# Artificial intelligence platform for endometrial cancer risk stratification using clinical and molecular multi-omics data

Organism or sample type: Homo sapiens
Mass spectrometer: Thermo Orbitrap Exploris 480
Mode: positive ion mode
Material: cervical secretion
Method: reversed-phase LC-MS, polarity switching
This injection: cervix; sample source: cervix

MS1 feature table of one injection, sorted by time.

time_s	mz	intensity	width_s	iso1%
546	153.127	1.6e6	4	-
546	614.182	1.6e6	39	-
546	209.190	1.6e6	5	-
546	107.086	1.6e6	5	-
546	97.101	1.5e6	3	-
546	264.269	1.5e6	5	-
546	897.447	1.4e6	3	-
546	701.409	1.2e6	11	-
546	361.274	1.2e6	12	-
546	80.168	1.1e6	11	-
547	81.070	3.5e6	5	-
547	793.595	2.8e6	14	-
547	240.269	2.7e6	4	-
547	142.123	2.5e6	5	-
547	91.054	1.8e6	5	-
547	73.829	1.7e6	9	-
547	205.195	1.6e6	3	-
547	223.206	1.5e6	4	-
547	93.070	1.2e6	4	-
547	111.117	1.2e6	3	-
547	70.569	1.0e6	5	-
547	794.585	4.5e6	13	50
547	73.718	4.2e6	6	-
547	163.148	3.4e6	5	-
547	109.101	2.6e6	5	-
547	832.636	1.9e6	3	-
547	694.465	1.9e6	3	-
547	449.374	1.2e6	4	-
548	487.297	3.5e6	4	47
548	735.543	3.4e6	5	74
548	749.560	1.6e6	4	-
548	618.428	1.4e6	3	-
548	375.172	1.2e6	3	-
549	270.279	4.2e6	5	26
549	768.582	3.8e6	15	-
549	604.412	3.4e6	4	-
549	545.350	3.3e6	3	36
549	451.389	2.3e6	3	-
549	260.238	2.2e6	3	-
549	554.462	1.9e6	3	-
549	509.443	1.7e6	2	-
549	778.553	1.4e6	4	-
549	431.234	1.3e6	4	-
549	131.118	1.2e6	101	-
549	822.703	8.9e5	3	-
549	611.185	7.7e5	5	-
549	603.404	7.2e5	3	-
549	330.246	1.1e6	9	-
549	308.295	9.8e5	6	-
549	789.550	6.0e5	7	-
550	610.184	1.1e6	5	-
550	212.237	7.5e5	26	-
550	131.154	5.3e5	4	-
551	796.585	2.8e6	16	51
551	789.618	2.3e6	26	-
551	433.379	1.5e6	17	-
551	830.554	1.2e6	5	-
551	574.402	1.2e6	3	-
551	706.538	1.1e6	12	38
551	306.307	5.6e5	44	-
551	744.584	2.4e6	3	38
551	508.376	1.5e6	3	-
551	694.994	1.0e6	3	-
551	510.436	9.5e5	3	-
551	473.281	9.3e5	5	-
551	705.985	8.9e5	3	-
551	496.357	5.6e5	3	-
552	93.037	2.3e6	81	-
552	85.175	9.3e5	15	-
552	420.383	8.0e5	5	-
552	281.267	7.6e5	10	-
552	769.585	6.3e5	9	-
552	454.401	5.7e5	4	-
553	474.313	1.3e6	3	-
553	143.154	4.9e5	6	-
553	87.177	2.4e6	20	-
553	806.567	2.3e6	17	47
553	228.196	2.0e6	3	-
553	700.557	1.9e6	3	62
553	672.980	1.2e6	3	59
553	87.288	1.1e6	18	-
553	661.959	9.0e5	3	96
553	279.232	6.7e5	31	-
553	92.734	5.4e5	15	-
553	86.953	4.9e5	9	-
554	280.264	3.5e6	8	-
554	75.063	1.5e6	41	-
554	678.470	1.5e6	4	-
554	650.969	9.0e5	3	-
554	819.608	7.6e5	10	-
554	787.530	5.0e5	3	-
555	842.638	7.3e5	15	-
555	134.144	5.5e5	7	-
555	284.295	4.2e6	3	21
555	780.553	1.6e6	5	-
555	628.955	1.3e6	3	-
555	555.293	7.1e5	3	-
555	715.538	7.0e5	5	-
555	639.946	5.2e5	3	-
555	368.425	4.4e5	8	-
555	717.261	4.0e5	7	-
556	89.116	4.3e6	15	-
556	656.531	2.3e6	3	-
556	510.391	2.3e6	5	34
556	812.544	1.2e6	8	-
556	334.310	1.2e6	5	-
556	456.404	9.5e5	3	-
556	536.407	7.7e5	4	-
556	313.274	6.6e5	9	-
556	856.574	5.5e5	14	-
556	118.086	5.4e5	15	-
556	742.573	5.0e5	6	-
556	790.625	4.9e5	12	-
556	113.107	4.7e5	7	-
557	667.573	1.4e6	7	-
557	665.557	1.4e6	11	50
557	521.420	1.3e6	5	-
557	606.942	1.1e6	3	-
557	617.932	7.7e5	3	-
557	669.588	7.0e5	7	-
557	104.992	6.0e5	6	-
557	717.554	5.8e5	6	-
557	136.062	5.7e5	10	-
557	308.295	8.4e5	3	-
557	492.345	7.8e5	3	-
557	292.227	4.5e5	11	-
558	599.503	2.4e6	13	-
558	787.595	2.1e6	17	-
558	612.504	2.0e6	3	-
558	1168.850	1.7e6	3	63
558	584.929	1.2e6	3	-
558	298.274	5.7e5	16	-
558	496.340	5.3e5	8	-
559	117.110	4.5e6	17	-
559	296.295	1.9e6	3	-
559	600.507	1.6e6	11	-
559	625.519	1.5e6	15	41
559	627.533	8.2e5	11	-
559	843.644	7.3e5	7	-
559	503.409	6.8e5	4	-
559	653.594	5.0e5	13	-
559	766.620	3.6e5	4	-
559	796.517	3.5e5	5	-
559	1124.824	2.6e6	3	52
559	573.466	1.0e6	3	-
559	559.450	9.8e5	4	-
559	570.458	7.2e5	44	-
559	469.389	7.1e5	4	-
559	562.916	7.0e5	3	-
559	581.308	5.8e5	3	-
559	672.525	5.7e5	3	-
559	766.528	4.5e5	10	-
560	524.298	2.9e6	5	31
560	339.289	1.6e6	6	-
560	568.478	1.4e6	3	-
560	628.499	9.3e5	8	-
560	576.498	8.5e5	10	-
560	832.570	5.7e5	9	-
560	651.578	5.3e5	12	-
560	813.544	5.0e5	10	-
561	1080.799	3.1e6	3	58
561	540.902	1.2e6	2	-
561	584.473	1.1e6	3	-
561	529.440	8.2e5	4	-
561	804.693	6.4e5	8	69
561	611.538	4.0e5	7	-
562	527.403	3.8e6	3	59
562	1036.773	3.1e6	3	43
562	842.592	7.6e5	5	-
562	496.421	7.3e5	5	-
562	286.253	6.5e5	11	-
562	436.309	5.8e5	3	-
562	838.623	5.2e5	12	-
562	116.112	3.9e5	5	-
563	475.297	2.6e6	3	31
563	102.123	2.6e6	7	-
563	772.549	1.6e6	6	41
563	524.452	1.1e6	3	-
563	606.428	7.7e5	4	-
563	798.562	5.2e5	5	-
563	738.562	4.1e5	4	-
563	707.544	3.8e5	4	-
563	788.615	3.7e6	31	-
563	592.412	1.2e6	5	61
563	391.342	1.2e6	4	-
563	709.528	9.4e5	3	-
563	288.290	7.9e5	52	-
563	576.417	7.6e5	4	-
563	78.175	7.6e5	11	-
563	452.394	7.4e5	5	-
563	652.562	7.4e5	9	-
563	363.172	6.4e5	3	-
563	725.556	4.3e5	9	-
564	992.745	4.4e6	3	57
564	560.504	2.1e6	8	40
564	505.389	1.7e6	5	62
564	311.306	1.5e6	4	-
564	654.578	1.0e6	9	-
564	328.321	9.8e5	3	-
564	781.555	9.4e5	17	-
564	347.316	9.3e5	3	-
564	87.840	7.0e5	6	-
564	408.368	5.8e5	3	-
564	731.277	5.4e5	14	-
564	556.442	5.4e5	23	-
565	135.084	3.8e6	87	-
565	268.300	2.9e6	3	-
565	423.381	1.7e6	4	-
565	348.257	1.4e6	3	-
565	732.635	1.2e6	5	-
565	936.771	9.5e5	8	67
565	200.165	8.2e5	18	-
565	752.558	6.3e5	7	52
565	401.283	3.7e6	4	22
565	425.305	2.1e6	3	-
565	730.594	1.3e6	9	-
565	483.358	1.1e6	3	-
566	552.403	1.6e6	4	-
566	526.428	1.3e6	4	-
566	512.413	7.6e5	7	-
566	302.269	5.4e5	8	-
567	301.211	1.2e6	3	-
567	578.418	1.1e6	3	-
567	838.558	8.7e5	16	-
567	615.185	7.3e5	14	-
567	264.273	5.5e5	8	-
567	658.511	5.2e5	19	-
567	372.347	3.7e6	3	16
567	566.439	2.3e6	3	39
567	568.586	2.1e6	3	-
567	858.585	9.8e5	6	-
567	750.545	7.1e5	13	-
567	668.576	4.9e5	15	-
568	567.582	3.6e6	3	-
568	344.352	3.2e6	3	-
568	167.034	2.4e6	3	-
568	279.159	2.3e6	3	-
568	342.337	1.2e6	3	-
568	209.081	1.1e6	3	-
568	429.240	9.5e5	3	-
568	113.107	6.8e5	29	-
569	593.598	1.5e6	3	-
569	821.625	1.2e6	13	-
569	726.543	8.9e5	9	-
569	614.483	7.6e5	19	-
569	254.248	7.2e5	5	-
569	240.269	5.4e5	5	-
569	600.469	4.3e5	9	-
569	332.315	4.0e5	7	-
569	663.454	3.3e6	6	52
569	293.284	2.9e6	3	-
569	296.295	2.3e6	5	-
569	349.358	7.7e5	4	-
570	795.658	4.2e5	4	-
571	76.039	3.4e6	68	-
571	371.316	9.8e5	3	-
571	546.488	7.1e5	12	-
571	324.326	6.2e5	6	-
571	298.274	6.1e5	7	-
571	270.280	5.1e5	7	-
571	575.467	5.0e5	7	-
571	240.233	4.2e5	4	-
571	89.109	3.5e5	6	-
571	319.299	2.1e6	3	-
571	370.331	1.5e6	3	-
571	88.290	9.3e5	12	-
571	841.577	6.8e5	21	-
571	268.999	5.2e5	3	-
572	401.283	3.4e6	4	25
572	820.623	1.5e6	10	-
572	118.117	1.1e6	9	-
572	485.318	6.8e5	3	-
572	731.600	3.5e5	5	-
573	257.267	1.1e6	3	-
573	738.543	4.3e5	14	-
573	633.175	3.8e5	11	-
573	557.456	3.8e5	9	-
573	473.318	3.8e6	3	40
573	746.569	3.6e6	11	42
573	702.214	1.6e6	3	-
573	574.438	1.1e6	3	-
573	417.255	8.5e5	3	-
573	355.070	7.3e5	3	-
573	281.267	6.9e5	11	-
573	777.576	5.3e5	8	-
573	843.592	4.6e5	25	-
574	482.432	8.3e5	5	-
574	577.482	7.3e5	9	-
574	590.432	5.8e5	3	-
574	116.111	5.3e5	5	-
574	116.143	2.5e6	32	-
574	720.553	8.3e5	9	59
574	559.472	5.9e5	7	-
574	651.578	5.6e5	7	-
574	131.154	4.8e5	19	-
574	717.561	3.9e5	14	-
574	436.398	3.6e5	7	-
575	103.125	1.5e6	44	-
575	280.250	1.1e6	3	-
575	575.503	1.1e6	8	-
575	700.527	6.9e5	5	43
575	652.562	6.9e5	3	-
575	302.269	3.9e5	9	-
576	159.149	1.0e6	89	-
576	798.601	8.1e5	7	-
576	85.511	5.6e5	9	-
576	128.143	4.3e5	8	-
577	85.399	1.1e6	9	-
577	283.175	4.3e5	7	-
577	892.745	2.0e6	5	38
577	326.342	2.0e6	3	-
577	840.574	1.2e6	15	-
577	802.594	8.5e5	7	-
577	760.665	7.1e5	3	-
577	780.591	6.7e5	14	51
577	862.631	6.1e5	15	-
577	292.227	4.2e5	8	-
577	781.555	3.7e5	3	-
578	102.123	2.1e6	8	-
578	716.557	1.1e6	9	-
578	499.333	4.6e6	3	45
578	627.535	4.2e6	5	46
578	557.387	1.7e6	3	-
578	600.453	1.6e6	4	-
578	443.271	8.8e5	3	-
578	520.376	8.5e5	3	-
578	122.096	4.7e5	31	-
578	747.610	3.4e5	3	-
579	324.326	7.9e5	3	-
579	92.958	3.5e5	5	-
580	341.305	1.2e6	7	-
580	433.379	5.9e5	11	-
580	822.563	5.7e5	13	63
580	494.360	4.5e5	3	-
580	288.269	3.6e6	3	22
580	796.547	1.6e6	4	67
580	583.324	1.4e6	4	39
580	358.277	1.4e6	5	-
580	262.253	9.2e5	3	-
581	596.509	3.8e6	3	36
581	776.559	2.3e6	7	54
581	89.109	4.5e5	11	-
582	798.563	2.7e6	11	-
582	756.553	2.2e6	7	38
582	832.582	1.8e6	9	51
582	868.654	1.7e6	8	51
582	848.556	1.1e6	7	-
582	513.349	9.7e5	4	-
582	814.614	7.2e5	7	-
582	496.447	6.5e5	5	-
582	415.299	6.0e5	3	-
582	116.112	5.5e5	5	-
582	658.509	4.9e5	8	-
582	268.999	3.6e5	6	-
582	731.276	3.5e5	5	-
582	90.067	4.1e6	9	-
582	102.123	2.0e6	3	-
582	491.443	1.3e6	3	-
582	688.609	1.1e6	4	40
582	577.530	7.5e5	3	-
582	844.607	7.2e5	17	-
582	635.583	5.0e5	3	-
582	102.141	3.5e5	8	-
583	526.314	9.1e5	6	-
583	927.715	5.2e5	7	88
584	818.590	4.4e6	11	52
584	310.311	2.9e6	3	27
584	552.483	2.5e6	3	-
584	90.179	2.3e6	9	-
584	849.558	1.1e6	5	-
584	564.438	7.1e5	5	-
584	104.992	4.2e5	5	-
584	941.732	4.0e5	3	-
584	351.323	4.0e5	10	-
584	599.505	3.9e5	6	-
584	774.560	3.1e6	8	49
584	138.089	5.9e5	14	-
585	142.123	7.6e5	14	-
585	826.596	6.5e5	16	-
585	799.606	4.4e5	5	-
586	83.061	1.9e6	91	-
586	376.288	1.5e6	4	-
586	324.326	3.6e5	5	-
586	130.123	1.4e6	46	-
586	799.567	1.4e6	5	-
586	508.457	1.3e6	3	-
586	651.534	1.0e6	7	32
586	327.252	5.1e5	5	-
586	187.144	5.0e5	23	-
586	813.682	4.2e5	5	-
587	374.342	2.7e6	3	-
587	601.519	1.1e6	6	-
587	842.589	9.1e5	22	-
587	590.454	6.6e5	5	-
587	824.578	6.4e5	11	-
587	702.536	3.5e5	3	-
588	711.494	3.3e6	3	48
588	670.468	1.4e6	3	-
588	329.243	9.1e5	4	-
588	445.367	5.5e5	3	-
